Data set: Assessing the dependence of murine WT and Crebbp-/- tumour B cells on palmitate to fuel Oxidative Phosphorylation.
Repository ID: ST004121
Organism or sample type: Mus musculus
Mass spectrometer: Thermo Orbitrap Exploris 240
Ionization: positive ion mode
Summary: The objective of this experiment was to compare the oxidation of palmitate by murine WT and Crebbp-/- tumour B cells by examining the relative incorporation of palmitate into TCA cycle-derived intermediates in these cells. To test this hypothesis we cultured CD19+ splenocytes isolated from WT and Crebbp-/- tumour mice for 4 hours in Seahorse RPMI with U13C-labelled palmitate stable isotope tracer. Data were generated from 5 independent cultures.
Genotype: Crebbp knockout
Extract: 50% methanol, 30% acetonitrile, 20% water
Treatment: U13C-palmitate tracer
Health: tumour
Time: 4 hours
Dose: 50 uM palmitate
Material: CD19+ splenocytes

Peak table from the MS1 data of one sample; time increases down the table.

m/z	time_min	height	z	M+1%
215.103	5.75	1.1e5	-	-
196.097	5.75	1.1e5	-	-
439.211	5.75	8.3e4	-	-
230.175	5.75	6.9e4	-	-
508.347	5.77	1.0e6	1	26
280.121	5.77	3.5e5	-	-
166.072	5.77	3.2e5	-	-
364.268	5.77	2.5e5	-	-
273.048	5.77	1.2e5	-	-
365.252	5.77	1.2e5	-	-
447.691	5.77	9.2e4	-	-
136.087	5.77	8.2e4	-	-
245.150	5.77	7.9e4	-	-
405.190	5.77	7.8e4	-	-
410.185	5.77	7.4e4	-	-
217.082	5.77	6.6e4	-	-
212.117	5.77	6.4e4	-	-
228.232	5.77	6.2e4	-	-
337.224	5.79	9.5e5	1	13
446.169	5.79	2.7e5	-	-
98.071	5.79	1.8e5	-	-
405.173	5.79	1.2e5	-	-
336.613	5.79	1.1e5	-	-
536.141	5.79	8.5e4	-	-
226.992	5.79	8.1e4	-	-
464.195	5.79	6.8e4	-	-
240.123	5.79	6.8e4	-	-
548.312	5.79	6.1e4	-	-
529.336	5.79	5.7e4	-	-
339.621	5.80	4.4e5	-	-
215.094	5.80	4.2e5	1	13
236.073	5.80	2.1e5	-	-
79.125	5.80	2.0e5	-	-
422.185	5.80	1.8e5	-	-
127.134	5.80	1.7e5	-	-
506.205	5.80	1.5e5	-	-
615.262	5.80	1.4e5	1	36
396.169	5.80	1.0e5	-	-
170.100	5.80	8.9e4	-	-
168.087	5.80	7.9e4	-	-
186.124	5.82	1.0e6	-	-
380.174	5.82	2.1e5	-	-
130.086	5.82	2.0e5	-	-
336.148	5.82	1.6e5	-	-
96.064	5.82	1.6e5	-	-
438.179	5.82	1.3e5	-	-
421.201	5.82	1.3e5	-	-
438.305	5.82	8.7e4	-	-
375.162	5.82	7.4e4	-	-
164.074	5.82	7.3e4	-	-
381.188	5.82	6.8e4	-	-
281.125	5.82	6.7e4	-	-
314.179	5.82	6.0e4	-	-
125.107	5.82	6.0e4	-	-
175.123	5.83	9.5e5	-	-
118.077	5.83	4.2e5	-	-
204.114	5.83	8.3e4	-	-
290.072	5.83	7.9e4	-	-
250.051	5.85	4.9e5	-	-
176.128	5.85	4.3e5	-	-
103.087	5.85	1.7e5	-	-
308.197	5.85	1.0e5	-	-
167.163	5.85	9.4e4	-	-
250.144	5.85	7.6e4	-	-
456.156	5.85	6.9e4	-	-
209.128	5.85	6.4e4	-	-
126.140	5.86	3.0e5	-	-
447.161	5.86	1.9e5	-	-
505.222	5.86	1.4e5	-	-
394.189	5.86	1.4e5	-	-
173.092	5.86	1.3e5	-	-
279.159	5.86	7.6e4	-	-
551.708	5.86	6.0e4	-	-
478.171	5.86	5.9e4	-	-
113.084	5.86	5.8e4	-	-
272.222	5.86	5.7e4	-	-
406.189	5.86	5.6e4	-	-
119.081	5.88	3.6e5	-	-
212.104	5.88	3.6e5	-	-
196.080	5.88	1.5e5	-	-
126.141	5.88	1.4e5	-	-
326.160	5.88	6.7e4	-	-
186.124	5.89	1.0e6	-	-
204.123	5.89	6.9e5	-	-
190.107	5.89	4.1e5	-	-
168.069	5.89	3.6e5	-	-
578.274	5.89	3.2e5	1	30
253.216	5.89	7.3e4	-	-
147.076	5.89	7.1e4	-	-
170.081	5.89	6.0e4	-	-
291.069	5.91	5.8e4	-	-
240.109	5.93	7.6e4	-	-
120.084	5.94	1.1e6	-	-
118.086	5.94	9.4e5	-	-
198.124	5.94	9.5e4	-	-
194.102	5.94	9.1e4	-	-
212.033	5.96	5.9e4	-	-
236.128	5.96	5.8e4	-	-
175.133	5.99	6.0e4	-	-
467.147	5.99	5.9e4	-	-
